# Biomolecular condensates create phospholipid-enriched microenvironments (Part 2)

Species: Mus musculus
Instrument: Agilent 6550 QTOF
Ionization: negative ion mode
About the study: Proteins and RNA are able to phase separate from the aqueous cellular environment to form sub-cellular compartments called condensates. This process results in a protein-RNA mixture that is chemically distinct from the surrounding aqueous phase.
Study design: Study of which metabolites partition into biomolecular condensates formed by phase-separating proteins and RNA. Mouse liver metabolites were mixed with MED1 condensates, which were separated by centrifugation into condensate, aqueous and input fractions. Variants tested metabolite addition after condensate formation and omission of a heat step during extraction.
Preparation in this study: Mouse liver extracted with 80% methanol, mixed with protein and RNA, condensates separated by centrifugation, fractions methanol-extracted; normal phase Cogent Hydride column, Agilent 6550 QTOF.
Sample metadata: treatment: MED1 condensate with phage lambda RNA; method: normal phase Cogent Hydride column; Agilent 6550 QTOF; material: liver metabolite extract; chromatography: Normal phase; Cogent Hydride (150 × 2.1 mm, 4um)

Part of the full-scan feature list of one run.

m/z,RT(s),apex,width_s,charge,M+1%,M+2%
537.013,61,1.9e4,47,-,-,-
509.006,61,1.9e4,89,-,-,-
431.010,61,1.8e4,125,-,-,-
487.013,61,1.8e4,92,-,-,-
387.006,61,1.8e4,91,-,-,-
541.007,61,1.8e4,47,-,-,-
695.022,61,1.8e4,46,-,-,-
527.011,61,1.8e4,43,-,-,-
292.992,61,1.8e4,6,-,-,-
545.015,61,1.8e4,45,-,-,-
287.001,61,1.8e4,43,-,-,-
619.018,61,1.7e4,46,-,-,-
669.022,61,1.7e4,79,-,-,-
585.011,61,1.7e4,46,-,-,-
419.008,61,1.7e4,92,-,-,-
701.022,61,1.7e4,80,-,-,-
401.009,61,1.7e4,45,-,-,-
655.018,61,1.6e4,46,-,-,-
617.015,61,1.6e4,82,-,-,-
495.013,61,1.6e4,92,-,-,-
437.007,61,1.6e4,86,-,-,-
657.023,61,1.6e4,46,-,-,-
579.017,61,1.6e4,20,-,-,-
607.020,61,1.6e4,80,-,-,-
397.008,61,1.6e4,14,-,-,-
565.015,61,1.6e4,46,-,-,-
553.012,61,1.6e4,78,-,-,-
639.022,61,1.6e4,44,-,-,-
447.009,61,1.6e4,54,-,-,-
497.014,61,1.6e4,21,-,-,-
731.022,61,1.6e4,46,-,-,-
463.012,61,1.6e4,88,-,-,-
765.027,61,1.6e4,71,-,-,-
629.015,61,1.6e4,6,-,-,-
755.024,61,1.5e4,44,-,-,-
721.025,61,1.5e4,31,-,-,-
411.010,61,1.5e4,27,-,-,-
433.011,61,1.5e4,26,-,-,-
621.022,61,1.5e4,79,-,-,-
501.012,61,1.5e4,83,-,-,-
539.016,61,1.5e4,77,-,-,-
659.025,61,1.5e4,21,-,-,-
673.020,61,1.5e4,46,-,-,-
461.012,61,1.5e4,85,-,-,-
457.011,61,1.5e4,77,-,-,-
483.013,61,1.5e4,45,-,-,-
521.012,61,1.5e4,20,-,-,-
190.999,61,1.5e4,7,-,-,-
307.001,61,1.5e4,4,-,-,-
757.025,61,1.5e4,67,-,-,-
726.029,61,1.4e4,7,-,-,-
795.027,61,1.4e4,45,-,-,-
225.002,61,1.4e4,15,-,-,-
636.024,61,1.4e4,7,-,-,-
706.026,61,1.4e4,6,-,-,-
594.022,61,1.4e4,12,-,-,-
789.029,61,1.4e4,43,-,-,-
805.030,61,1.4e4,6,-,-,-
445.009,61,1.4e4,16,-,-,-
614.023,61,1.4e4,15,-,-,-
753.027,61,1.4e4,37,-,-,-
580.021,61,1.4e4,11,-,-,-
443.013,61,1.4e4,4,-,-,-
516.018,61,1.4e4,39,-,-,-
638.024,61,1.4e4,12,-,-,-
752.032,61,1.4e4,11,-,-,-
803.030,61,1.3e4,27,-,-,-
498.018,61,1.3e4,25,-,-,-
668.025,61,1.3e4,10,-,-,-
827.030,61,1.3e4,25,-,-,-
670.028,61,1.3e4,17,-,-,-
732.028,61,1.3e4,15,-,-,-
538.019,61,1.3e4,8,-,-,-
746.029,61,1.3e4,9,-,-,-
588.021,61,1.3e4,13,-,-,-
841.032,61,1.3e4,8,-,-,-
835.033,61,1.3e4,6,-,-,-
676.030,61,1.3e4,14,-,-,-
606.022,61,1.3e4,6,-,-,-
784.033,61,1.3e4,8,-,-,-
762.031,61,1.3e4,8,-,-,-
760.027,61,1.3e4,11,-,-,-
684.027,61,1.3e4,8,-,-,-
720.029,61,1.3e4,10,-,-,-
790.034,61,1.3e4,18,-,-,-
576.023,61,1.2e4,15,-,-,-
628.022,61,1.2e4,14,-,-,-
484.013,61,1.2e4,21,-,-,-
624.022,61,1.2e4,8,-,-,-
652.026,61,1.2e4,9,-,-,-
708.029,61,1.2e4,14,-,-,-
574.019,61,1.2e4,14,-,-,-
817.030,61,1.2e4,22,-,-,-
646.024,61,1.2e4,6,-,-,-
851.033,61,1.2e4,8,-,-,-
774.028,61,1.2e4,8,-,-,-
650.027,61,1.2e4,20,-,-,-
764.032,61,1.2e4,8,-,-,-
335.002,62,2.6e4,15,-,-,-
317.009,62,2.2e4,4,-,-,-
662.034,62,1.9e4,17,-,-,-
691.020,62,1.7e4,78,-,-,-
685.019,62,1.7e4,47,-,-,-
297.003,62,1.6e4,35,-,-,-
656.030,62,1.4e4,26,-,-,-
811.028,62,1.3e4,8,-,-,-
568.019,62,1.3e4,7,-,-,-
826.033,62,1.2e4,11,-,-,-
218.988,63,4.3e4,42,-,-,-
403.066,63,4.2e4,18,-,-,-
235.954,63,3.5e4,24,-,-,-
216.854,63,3.3e4,4,-,-,-
443.920,63,2.8e4,7,-,-,-
157.956,63,2.6e4,9,-,-,-
238.980,63,2.2e4,6,-,-,-
142.994,63,2.0e4,10,-,-,-
632.091,63,1.9e4,7,-,-,-
159.939,63,1.9e4,6,-,-,-
389.008,63,1.8e4,36,-,-,-
241.073,63,1.7e4,5,-,-,-
374.049,63,1.7e4,12,-,-,-
313.001,63,1.6e4,6,-,-,-
312.010,63,1.5e4,25,-,-,-
360.002,63,1.4e4,22,-,-,-
138.985,64,4.4e4,16,-,-,-
361.996,64,4.0e4,6,-,-,-
288.929,64,3.5e4,4,-,-,-
117.929,64,3.4e4,14,-,-,-
405.018,64,3.3e4,12,-,-,-
80.917,64,3.0e4,14,-,-,-
78.919,64,2.5e4,11,-,-,-
172.995,64,2.3e4,11,-,-,-
231.996,64,1.8e4,12,-,-,-
202.998,64,1.8e4,21,-,-,-
363.008,64,1.7e4,43,-,-,-
607.131,64,1.7e4,10,-,-,-
463.100,64,1.7e4,14,-,-,-
658.038,64,1.7e4,18,-,-,-
406.020,64,1.5e4,10,-,-,-
361.012,64,1.5e4,17,-,-,-
292.009,64,1.4e4,12,-,-,-
471.010,64,1.4e4,16,-,-,-
400.015,64,1.3e4,9,-,-,-
499.102,64,1.3e4,8,-,-,-
602.274,64,1.2e4,6,-,-,-
189.003,65,4.5e4,13,-,-,-
393.192,65,4.0e4,13,-,-,-
501.179,65,3.2e4,6,-,-,-
515.195,65,2.8e4,5,-,-,-
655.315,65,2.7e4,5,-,-,-
140.986,65,2.6e4,15,-,-,-
309.102,65,2.3e4,13,-,-,-
300.993,65,2.1e4,4,-,-,-
200.004,65,2.1e4,15,-,-,-
349.096,65,2.0e4,14,-,-,-
1036.006,65,1.9e4,22,-,-,-
728.378,65,1.8e4,10,-,-,-
232.983,65,1.6e4,13,-,-,-
195.906,65,1.5e4,5,-,-,-
114.934,65,1.5e4,5,-,-,-
374.010,65,1.4e4,25,-,-,-
363.181,66,2.5e4,10,-,-,-
696.024,66,2.5e4,17,1,63,75
857.270,66,2.2e4,6,-,-,-
828.317,66,2.2e4,6,-,-,-
234.005,66,1.9e4,21,-,-,-
185.014,66,1.7e4,12,-,-,-
612.194,66,1.7e4,4,-,-,-
216.985,66,1.4e4,12,-,-,-
416.006,66,1.4e4,7,-,-,-
334.063,66,1.3e4,10,-,-,-
590.248,66,1.2e4,4,-,-,-
674.031,67,1.6e4,22,-,-,-
270.001,67,1.4e4,8,-,-,-
390.019,67,1.3e4,6,-,-,-
407.012,67,1.2e4,9,-,-,-
327.030,67,1.2e4,6,-,-,-
117.019,68,3.8e4,20,-,-,-
94.995,68,3.3e4,12,-,-,-
865.501,68,3.1e4,6,1,68,-
234.996,68,2.3e4,46,-,-,-
329.031,68,2.2e4,9,-,-,-
419.078,68,1.9e4,12,-,-,-
699.019,68,1.7e4,46,1,70,-
373.083,68,1.7e4,13,-,-,-
313.065,68,1.6e4,10,-,-,-
649.069,68,1.5e4,12,-,-,-
634.047,68,1.4e4,10,-,-,-
302.009,68,1.3e4,8,-,-,-
161.010,68,1.3e4,5,-,-,-
843.030,68,1.2e4,13,-,-,-
122.976,69,1.9e4,12,-,-,-
285.998,69,1.4e4,18,-,-,-
799.130,69,1.4e4,9,-,-,-
606.023,69,1.2e4,11,-,-,-
837.029,69,1.1e4,17,-,-,-
725.021,70,1.4e4,67,-,-,-
717.022,70,1.4e4,43,-,-,-
694.027,70,1.3e4,24,-,-,-
841.031,70,1.3e4,12,-,-,-
855.032,70,1.2e4,7,-,-,-
556.019,70,1.2e4,9,-,-,-
548.021,70,1.1e4,7,-,-,-
449.099,71,4.4e4,13,-,-,-
435.083,71,3.7e4,12,-,-,-
126.905,71,2.0e4,16,-,-,-
433.068,71,2.0e4,20,-,-,-
229.000,71,1.7e4,16,-,-,-
466.017,71,1.5e4,10,-,-,-
200.991,71,1.4e4,6,-,-,-
391.093,71,1.4e4,9,-,-,-
682.027,71,1.3e4,20,-,-,-
174.041,71,1.3e4,6,-,-,-
859.032,71,1.3e4,15,-,-,-
819.026,71,1.3e4,16,-,-,-
791.027,71,1.3e4,12,-,-,-
793.028,71,1.2e4,16,-,-,-
865.031,71,1.2e4,10,-,-,-
889.032,71,1.1e4,6,-,-,-
431.088,72,2.7e4,15,-,-,-
508.046,72,2.3e4,11,-,-,-
115.004,72,1.5e4,5,-,-,-
715.025,72,1.5e4,73,-,-,-
167.002,72,1.3e4,6,-,-,-
434.014,72,1.3e4,27,-,-,-
825.027,72,1.2e4,38,-,-,-
851.029,72,1.2e4,12,-,-,-
580.021,72,1.2e4,10,-,-,-
132.954,73,4.2e4,34,-,-,-
135.971,73,2.1e4,23,-,-,-
790.379,73,2.1e4,7,-,-,-
416.088,73,2.0e4,10,-,-,-
330.004,73,1.7e4,46,-,-,-
270.004,73,1.6e4,30,-,-,-
339.010,73,1.6e4,41,-,-,-
302.015,73,1.5e4,11,-,-,-
394.000,73,1.5e4,9,-,-,-
781.025,73,1.4e4,57,-,-,-
340.043,73,1.3e4,8,-,-,-
823.030,73,1.2e4,15,-,-,-
831.028,73,1.2e4,15,-,-,-
869.029,73,1.2e4,9,-,-,-
654.025,73,1.1e4,10,-,-,-
89.025,74,3.2e4,19,-,-,-
218.079,74,3.1e4,32,-,-,-
173.057,74,2.2e4,16,-,-,-
375.983,74,2.1e4,6,-,-,-
351.011,74,1.8e4,41,-,-,-
331.151,74,1.6e4,12,-,-,-
485.010,74,1.6e4,12,-,-,-
222.951,74,1.5e4,13,-,-,-
330.162,74,1.5e4,11,-,-,-
747.026,74,1.4e4,45,-,-,-
416.017,74,1.4e4,27,-,-,-
487.237,74,1.3e4,8,-,-,-
797.030,74,1.3e4,23,-,-,-
805.028,74,1.3e4,20,-,-,-
254.009,74,1.3e4,4,-,-,-
811.028,74,1.3e4,19,-,-,-
853.031,74,1.2e4,12,-,-,-
877.033,74,1.2e4,11,-,-,-
829.030,74,1.2e4,13,-,-,-
598.020,74,1.2e4,10,-,-,-
867.033,74,1.2e4,5,-,-,-
875.029,74,1.1e4,4,-,-,-
328.169,75,2.5e4,33,-,-,-
138.891,75,1.5e4,16,-,-,-
313.003,75,1.3e4,21,-,-,-
624.023,75,1.1e4,9,-,-,-
636.277,76,2.8e4,4,-,-,-
608.245,76,2.5e4,4,-,-,-
305.006,76,1.7e4,21,-,-,-
599.552,76,1.5e4,9,-,-,-
264.997,76,1.5e4,36,-,-,-
218.007,76,1.4e4,17,-,-,-
235.998,76,1.3e4,14,-,-,-
809.564,77,3.7e4,6,-,-,-
658.238,77,3.5e4,5,-,-,-
100.934,77,2.8e4,23,-,-,-
132.923,77,2.6e4,23,-,-,-
212.984,77,2.4e4,9,-,-,-
688.268,77,2.3e4,4,-,-,-
716.299,77,2.1e4,4,-,-,-
742.331,77,1.9e4,4,-,-,-
567.010,77,1.9e4,40,-,-,-
272.002,77,1.5e4,37,-,-,-
629.018,77,1.5e4,72,-,-,-
196.986,77,1.5e4,82,-,-,-
635.021,77,1.4e4,59,-,-,-
913.033,77,1.3e4,5,-,-,-
729.024,77,1.3e4,66,-,-,-
282.981,77,1.2e4,7,-,-,-
425.008,77,1.2e4,10,-,-,-
655.505,78,3.2e4,7,1,42,-
935.320,78,2.9e4,6,1,58,-
426.994,78,2.3e4,39,-,-,-
653.491,78,2.2e4,6,-,-,-
485.001,78,2.0e4,25,-,-,-
535.005,78,1.8e4,28,-,-,-
307.003,78,1.7e4,90,-,-,-
533.014,78,1.7e4,87,-,-,-
262.996,78,1.4e4,21,-,-,-
371.005,78,1.4e4,17,-,-,-
445.003,78,1.1e4,9,-,-,-
603.467,79,4.5e4,7,1,39,-
621.305,79,3.6e4,4,-,-,-
589.456,79,3.4e4,8,-,-,-
376.989,79,3.4e4,47,-,-,-
573.429,79,3.2e4,4,-,-,-
575.442,79,2.9e4,6,-,-,-
617.481,79,2.9e4,8,1,41,-
495.303,79,2.5e4,5,-,-,-
643.503,79,2.5e4,7,-,-,-
405.009,79,2.3e4,25,-,-,-
641.490,79,2.2e4,6,-,-,-
517.009,79,2.1e4,69,-,-,-
280.984,79,1.9e4,23,-,-,-
452.999,79,1.9e4,20,-,-,-
605.015,79,1.9e4,46,-,-,-
657.515,79,1.9e4,4,-,-,-
407.007,79,1.7e4,24,-,-,-
347.999,79,1.6e4,29,-,-,-
421.005,79,1.5e4,66,-,-,-
556.018,79,1.2e4,8,-,-,-
594.020,79,1.1e4,8,-,-,-
564.344,80,3.8e4,7,-,-,-
280.989,80,1.8e4,21,-,-,-
547.013,80,1.5e4,81,-,-,-
479.010,80,1.5e4,78,-,-,-
595.448,81,3.1e4,5,-,-,-
571.519,81,1.8e4,25,-,-,-
613.568,81,1.5e4,26,-,-,-
289.005,81,1.5e4,40,-,-,-
501.442,82,2.8e4,5,-,-,-
487.426,82,2.3e4,5,-,-,-
435.002,82,2.2e4,108,-,-,-
402.998,82,2.1e4,23,-,-,-
537.445,82,2.1e4,4,-,-,-
543.489,82,2.1e4,9,-,-,-
515.458,82,2.0e4,8,-,-,-
585.536,82,1.9e4,24,-,-,-
529.474,82,1.8e4,9,-,-,-
326.027,82,1.8e4,4,-,-,-
275.022,82,1.7e4,16,-,-,-
557.505,82,1.6e4,25,-,-,-
302.009,82,1.3e4,10,-,-,-
548.020,82,1.2e4,22,-,-,-
597.463,83,4.0e4,6,1,49,-
353.008,83,1.5e4,14,-,-,-
564.021,83,1.1e4,8,-,-,-
337.143,84,4.4e4,5,-,-,-
390.241,84,4.3e4,5,-,-,-
471.202,84,3.0e4,6,-,-,-
352.009,85,1.8e4,43,-,-,-
391.260,86,4.3e4,6,-,-,-
393.174,86,3.4e4,5,-,-,-
138.020,86,2.9e4,5,-,-,-
323.998,86,2.6e4,4,-,-,-
527.318,86,1.6e4,14,-,-,-
157.124,87,4.5e4,5,-,-,-
297.244,87,4.0e4,4,-,-,-
369.301,87,3.5e4,5,-,-,-
535.247,87,3.4e4,8,-,-,-
355.286,87,3.4e4,5,-,-,-
367.244,87,3.2e4,5,-,-,-
389.246,87,2.6e4,4,-,-,-
270.209,87,2.2e4,7,-,-,-
442.212,87,2.0e4,6,-,-,-
537.246,87,1.6e4,4,-,-,-
370.998,87,1.6e4,18,-,-,-
520.019,87,1.3e4,5,-,-,-
791.027,87,1.2e4,9,-,-,-
506.016,87,1.1e4,10,-,-,-
309.171,88,4.3e4,5,-,-,-
545.186,88,3.6e4,5,-,-,-
327.254,88,3.4e4,8,-,-,-
341.270,88,3.1e4,8,-,-,-
253.051,88,2.9e4,6,-,-,-
242.990,88,2.4e4,18,-,-,-
213.056,88,1.6e4,4,-,-,-
377.248,88,1.5e4,4,-,-,-
325.002,88,1.5e4,30,-,-,-
415.005,88,1.3e4,23,-,-,-
785.028,88,1.1e4,6,-,-,-
551.242,89,3.9e4,8,1,33,44
313.239,89,3.5e4,8,-,-,-
269.140,89,3.2e4,4,-,-,-
588.475,89,2.4e4,10,-,-,-
299.223,89,2.1e4,6,-,-,-
353.000,89,2.0e4,12,-,-,-
574.463,89,1.8e4,5,-,-,-
375.003,89,1.3e4,32,-,-,-
386.284,90,3.2e4,5,-,-,-
426.216,90,3.1e4,7,-,-,-
285.207,90,2.2e4,8,-,-,-
351.228,90,1.9e4,7,-,-,-
489.215,90,1.5e4,6,-,-,-
138.891,90,1.4e4,8,-,-,-
397.003,91,1.5e4,24,-,-,-
271.192,91,1.5e4,5,-,-,-
